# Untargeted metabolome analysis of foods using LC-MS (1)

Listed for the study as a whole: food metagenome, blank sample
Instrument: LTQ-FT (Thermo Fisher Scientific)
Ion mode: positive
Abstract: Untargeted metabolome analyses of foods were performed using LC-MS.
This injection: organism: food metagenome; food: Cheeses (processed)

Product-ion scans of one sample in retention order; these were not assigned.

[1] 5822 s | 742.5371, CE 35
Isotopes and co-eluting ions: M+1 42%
601.563 Th / 100
602.553 Th / 78

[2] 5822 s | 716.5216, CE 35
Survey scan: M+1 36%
575.529 Th / 100
576.618 Th / 23

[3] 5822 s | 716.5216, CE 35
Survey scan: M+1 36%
575.749 Th / 20
576.575 Th / 100
577.635 Th / 66

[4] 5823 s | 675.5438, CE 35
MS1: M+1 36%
349.310 Th / 2
370.039 Th / 5
397.160 Th / 3
419.170 Th / 3
444.121 Th / 2
447.162 Th / 3
535.615 Th / 8
598.673 Th / 4
626.824 Th / 2
631.473 Th / 2
657.584 Th / 100
658.526 Th / 29

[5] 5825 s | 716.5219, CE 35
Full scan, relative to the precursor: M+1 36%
575.523 Th / 100
576.544 Th / 14

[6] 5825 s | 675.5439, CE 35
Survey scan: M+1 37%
305.161 Th / 3
349.343 Th / 8
351.265 Th / 4
378.255 Th / 2
419.164 Th / 3
475.802 Th / 4
535.585 Th / 34
536.368 Th / 5
544.490 Th / 2
560.313 Th / 3
598.280 Th / 4
657.539 Th / 100
658.576 Th / 60

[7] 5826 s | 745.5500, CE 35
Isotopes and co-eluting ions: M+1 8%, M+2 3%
601.692 Th / 6
602.593 Th / 21
603.674 Th / 45
604.645 Th / 100
727.886 Th / 5

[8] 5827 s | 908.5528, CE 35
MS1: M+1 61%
292.139 Th / 3
306.065 Th / 3
311.256 Th / 10
329.300 Th / 15
353.202 Th / 6
375.286 Th / 7
459.366 Th / 4
477.206 Th / 10
523.107 Th / 5
523.711 Th / 4
595.599 Th / 4
611.219 Th / 5
638.969 Th / 5
671.452 Th / 3
683.361 Th / 9
715.311 Th / 3
736.456 Th / 3
787.223 Th / 74
803.468 Th / 4
847.388 Th / 11
890.617 Th / 16
891.412 Th / 100

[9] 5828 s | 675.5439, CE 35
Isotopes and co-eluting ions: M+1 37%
272.716 Th / 4
289.197 Th / 10
315.299 Th / 8
355.157 Th / 13
397.248 Th / 18
421.345 Th / 26
474.237 Th / 11
536.680 Th / 100
543.646 Th / 10
549.421 Th / 5
564.042 Th / 5
599.688 Th / 15
600.384 Th / 11
627.247 Th / 25
633.256 Th / 7
658.514 Th / 31
659.396 Th / 47

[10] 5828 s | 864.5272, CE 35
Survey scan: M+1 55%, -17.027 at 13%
329.218 Th / 5
535.467 Th / 2
549.297 Th / 3
562.017 Th / 5
567.116 Th / 3
583.178 Th / 3
611.561 Th / 3
639.456 Th / 4
653.021 Th / 4
655.509 Th / 3
699.354 Th / 5
743.227 Th / 73
759.206 Th / 7
847.307 Th / 100

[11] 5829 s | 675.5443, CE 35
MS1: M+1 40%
360.272 Th / 4
387.087 Th / 4
421.468 Th / 2
434.238 Th / 9
449.520 Th / 4
534.603 Th / 8
536.434 Th / 100
546.814 Th / 4
600.323 Th / 24
627.621 Th / 11
631.375 Th / 3
633.714 Th / 8
658.304 Th / 36
659.232 Th / 35
660.730 Th / 15
662.027 Th / 8

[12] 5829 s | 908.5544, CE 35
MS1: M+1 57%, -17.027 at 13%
329.200 Th / 8
353.416 Th / 5
373.112 Th / 4
375.141 Th / 3
397.004 Th / 6
415.073 Th / 6
416.932 Th / 7
477.450 Th / 10
489.386 Th / 4
521.047 Th / 7
595.612 Th / 4
655.167 Th / 5
699.540 Th / 11
709.391 Th / 5
743.130 Th / 5
759.443 Th / 5
787.174 Th / 51
787.779 Th / 10
802.986 Th / 4
847.175 Th / 11
872.539 Th / 8
891.137 Th / 100

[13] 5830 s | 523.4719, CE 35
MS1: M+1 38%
164.959 Th / 11
183.906 Th / 8
195.240 Th / 28
211.022 Th / 100
239.058 Th / 93
248.033 Th / 7
283.087 Th / 5
385.106 Th / 5
408.754 Th / 6
418.997 Th / 6
435.969 Th / 11
442.531 Th / 12
463.399 Th / 5
466.415 Th / 5
474.288 Th / 5
479.509 Th / 12
481.528 Th / 5
487.320 Th / 10
492.591 Th / 16
496.427 Th / 5
504.891 Th / 11
505.606 Th / 7

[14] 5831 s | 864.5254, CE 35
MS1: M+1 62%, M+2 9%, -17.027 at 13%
329.135 Th / 10
353.320 Th / 4
373.327 Th / 4
401.365 Th / 3
416.992 Th / 3
477.232 Th / 3
507.394 Th / 3
521.202 Th / 4
567.507 Th / 2
593.260 Th / 3
639.415 Th / 6
655.435 Th / 4
699.410 Th / 2
743.359 Th / 61
759.325 Th / 4
803.251 Th / 4
847.328 Th / 100

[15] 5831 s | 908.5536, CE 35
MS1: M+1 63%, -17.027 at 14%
329.314 Th / 8
353.217 Th / 3
371.289 Th / 3
419.166 Th / 3
463.311 Th / 3
477.176 Th / 3
503.457 Th / 3
521.214 Th / 6
606.496 Th / 2
635.393 Th / 3
683.333 Th / 8
695.434 Th / 3
697.173 Th / 5
743.226 Th / 2
759.294 Th / 3
787.370 Th / 65
890.682 Th / 6
891.286 Th / 100

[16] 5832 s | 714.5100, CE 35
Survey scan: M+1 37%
573.512 Th / 100

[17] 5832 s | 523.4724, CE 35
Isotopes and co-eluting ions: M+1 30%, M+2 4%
184.964 Th / 4
238.910 Th / 100
267.166 Th / 7
323.314 Th / 6
419.310 Th / 26
461.435 Th / 26
463.367 Th / 21
465.706 Th / 5
495.988 Th / 3
504.710 Th / 24
505.599 Th / 34

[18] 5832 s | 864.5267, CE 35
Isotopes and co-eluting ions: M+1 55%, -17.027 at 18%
329.360 Th / 8
353.217 Th / 4
401.342 Th / 2
417.071 Th / 2
477.202 Th / 8
523.183 Th / 2
639.265 Th / 6
655.037 Th / 3
699.316 Th / 3
743.271 Th / 50
759.363 Th / 4
803.355 Th / 3
847.343 Th / 100

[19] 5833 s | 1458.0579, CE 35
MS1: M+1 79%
408.836 Th / 100
599.389 Th / 35
1382.678 Th / 32

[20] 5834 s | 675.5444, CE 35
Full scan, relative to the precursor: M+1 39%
287.292 Th / 4
391.351 Th / 5
559.790 Th / 2
587.777 Th / 4
657.476 Th / 100

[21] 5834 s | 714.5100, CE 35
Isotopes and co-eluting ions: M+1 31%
573.512 Th / 100

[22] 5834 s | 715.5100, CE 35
571.366 Th / 2
573.497 Th / 100
574.467 Th / 82

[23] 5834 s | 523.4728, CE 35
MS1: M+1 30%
136.045 Th / 3
151.153 Th / 2
183.133 Th / 5
183.997 Th / 10
211.129 Th / 100
221.073 Th / 9
249.280 Th / 4
264.876 Th / 2
295.246 Th / 17
393.257 Th / 4
403.688 Th / 2
419.033 Th / 4
421.210 Th / 4
435.477 Th / 7
478.236 Th / 2
480.807 Th / 6
487.379 Th / 2
492.140 Th / 7
504.993 Th / 9
505.596 Th / 19
506.404 Th / 3
520.668 Th / 5

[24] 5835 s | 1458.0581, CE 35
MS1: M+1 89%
573.328 Th / 11
574.688 Th / 14
599.627 Th / 11
600.696 Th / 46
601.716 Th / 10
602.635 Th / 8
715.300 Th / 28
717.022 Th / 86
717.679 Th / 7
740.382 Th / 74
741.260 Th / 100
742.811 Th / 35
858.521 Th / 12
1048.848 Th / 9
1315.505 Th / 37

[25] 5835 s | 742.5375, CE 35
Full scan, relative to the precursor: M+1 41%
600.489 Th / 9
601.539 Th / 100

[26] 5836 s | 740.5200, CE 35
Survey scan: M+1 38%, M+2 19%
599.497 Th / 100

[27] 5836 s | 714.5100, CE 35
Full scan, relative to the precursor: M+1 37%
573.554 Th / 100

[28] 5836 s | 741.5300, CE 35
337.287 Th / 2
599.738 Th / 32
600.574 Th / 100

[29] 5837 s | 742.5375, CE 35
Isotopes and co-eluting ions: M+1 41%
600.977 Th / 21
601.676 Th / 100

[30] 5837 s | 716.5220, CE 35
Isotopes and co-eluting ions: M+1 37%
575.469 Th / 100

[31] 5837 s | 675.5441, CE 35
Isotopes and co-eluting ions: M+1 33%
247.127 Th / 3
474.708 Th / 3
527.402 Th / 4
565.723 Th / 5
576.129 Th / 4
585.795 Th / 2
598.456 Th / 8
657.454 Th / 100

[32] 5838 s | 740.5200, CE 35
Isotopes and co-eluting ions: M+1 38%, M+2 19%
599.591 Th / 100

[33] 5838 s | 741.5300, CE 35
599.678 Th / 38
600.630 Th / 100

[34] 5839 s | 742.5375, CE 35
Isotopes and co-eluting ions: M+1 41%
600.863 Th / 15
601.555 Th / 100

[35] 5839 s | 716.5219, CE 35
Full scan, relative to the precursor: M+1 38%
575.476 Th / 100

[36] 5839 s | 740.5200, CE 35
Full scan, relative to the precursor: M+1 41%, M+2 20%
599.533 Th / 100

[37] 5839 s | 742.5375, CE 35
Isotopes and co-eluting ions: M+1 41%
601.637 Th / 18
602.679 Th / 46
603.552 Th / 100

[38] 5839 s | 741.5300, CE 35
599.469 Th / 19
600.549 Th / 100
723.314 Th / 2

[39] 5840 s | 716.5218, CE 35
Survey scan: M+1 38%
575.449 Th / 100

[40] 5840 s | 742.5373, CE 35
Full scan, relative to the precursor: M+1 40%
601.578 Th / 11
602.587 Th / 21
603.559 Th / 100

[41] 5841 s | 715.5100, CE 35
573.542 Th / 100
574.543 Th / 70

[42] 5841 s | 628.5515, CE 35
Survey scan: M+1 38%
327.287 Th / 6
355.323 Th / 91
356.328 Th / 30
383.364 Th / 55
384.464 Th / 20
411.369 Th / 3
523.442 Th / 100
524.608 Th / 58
612.336 Th / 3

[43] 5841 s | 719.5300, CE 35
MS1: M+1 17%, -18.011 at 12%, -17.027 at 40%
575.439 Th / 7
576.557 Th / 34
577.534 Th / 100
578.625 Th / 52

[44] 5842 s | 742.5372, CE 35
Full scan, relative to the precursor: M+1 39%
601.549 Th / 100
602.560 Th / 88

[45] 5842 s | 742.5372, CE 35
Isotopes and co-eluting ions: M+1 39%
601.471 Th / 10
602.487 Th / 19
603.631 Th / 100

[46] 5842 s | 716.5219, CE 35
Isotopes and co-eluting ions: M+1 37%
575.646 Th / 13
576.567 Th / 100
577.614 Th / 27

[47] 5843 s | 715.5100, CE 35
573.526 Th / 100
574.593 Th / 50

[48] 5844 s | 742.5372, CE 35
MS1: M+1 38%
601.574 Th / 100
602.543 Th / 89

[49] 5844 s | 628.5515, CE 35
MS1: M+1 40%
327.254 Th / 5
355.322 Th / 83
383.463 Th / 48
411.457 Th / 3
523.482 Th / 100
611.271 Th / 3

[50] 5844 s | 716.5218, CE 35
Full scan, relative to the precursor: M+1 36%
576.443 Th / 100
577.549 Th / 38

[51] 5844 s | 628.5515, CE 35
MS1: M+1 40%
355.361 Th / 59
356.375 Th / 42
383.374 Th / 34
384.327 Th / 26
412.312 Th / 4
523.466 Th / 42
524.483 Th / 100
612.434 Th / 3

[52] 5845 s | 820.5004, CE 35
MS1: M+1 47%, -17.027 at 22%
329.317 Th / 9
463.517 Th / 4
477.274 Th / 7
507.170 Th / 2
520.951 Th / 4
593.230 Th / 3
600.655 Th / 2
601.557 Th / 34
611.151 Th / 2
655.349 Th / 3
697.146 Th / 2
699.270 Th / 55
715.352 Th / 4
803.332 Th / 100

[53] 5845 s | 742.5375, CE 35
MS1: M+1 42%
601.554 Th / 100
602.551 Th / 52

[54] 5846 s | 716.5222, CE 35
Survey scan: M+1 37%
575.520 Th / 100
576.501 Th / 9

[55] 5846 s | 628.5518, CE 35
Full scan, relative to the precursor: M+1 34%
327.243 Th / 6
355.382 Th / 83
383.329 Th / 59
523.613 Th / 100
611.014 Th / 7

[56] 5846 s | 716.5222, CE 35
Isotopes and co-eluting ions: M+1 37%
575.636 Th / 13
576.559 Th / 100
577.610 Th / 59

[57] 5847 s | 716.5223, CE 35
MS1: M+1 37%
575.540 Th / 100
576.537 Th / 9

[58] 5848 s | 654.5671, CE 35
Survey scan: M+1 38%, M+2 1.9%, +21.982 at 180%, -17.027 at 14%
353.165 Th / 3
355.364 Th / 83
381.319 Th / 14
383.339 Th / 13
409.447 Th / 53
521.489 Th / 6
549.540 Th / 100
636.711 Th / 6
637.424 Th / 16

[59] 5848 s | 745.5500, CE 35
602.449 Th / 32
603.637 Th / 22
604.659 Th / 100
727.684 Th / 6

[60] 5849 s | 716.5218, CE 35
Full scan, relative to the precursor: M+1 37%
575.521 Th / 100
576.606 Th / 10

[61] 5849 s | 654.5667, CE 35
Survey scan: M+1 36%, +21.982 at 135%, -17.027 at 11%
355.322 Th / 100
381.286 Th / 17
383.328 Th / 16
409.424 Th / 52
521.516 Th / 3
549.482 Th / 98
636.764 Th / 8
637.595 Th / 14

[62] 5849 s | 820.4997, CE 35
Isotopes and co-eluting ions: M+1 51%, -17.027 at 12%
329.223 Th / 6
373.055 Th / 3
415.212 Th / 3
477.282 Th / 4
595.174 Th / 9
600.441 Th / 4
601.654 Th / 34
611.194 Th / 3
696.934 Th / 2
699.265 Th / 72
759.354 Th / 4
803.361 Th / 100

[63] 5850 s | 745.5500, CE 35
304.227 Th / 2
503.292 Th / 3
602.581 Th / 29
603.661 Th / 41
604.675 Th / 100
674.170 Th / 3
686.016 Th / 3
727.310 Th / 3
727.940 Th / 5
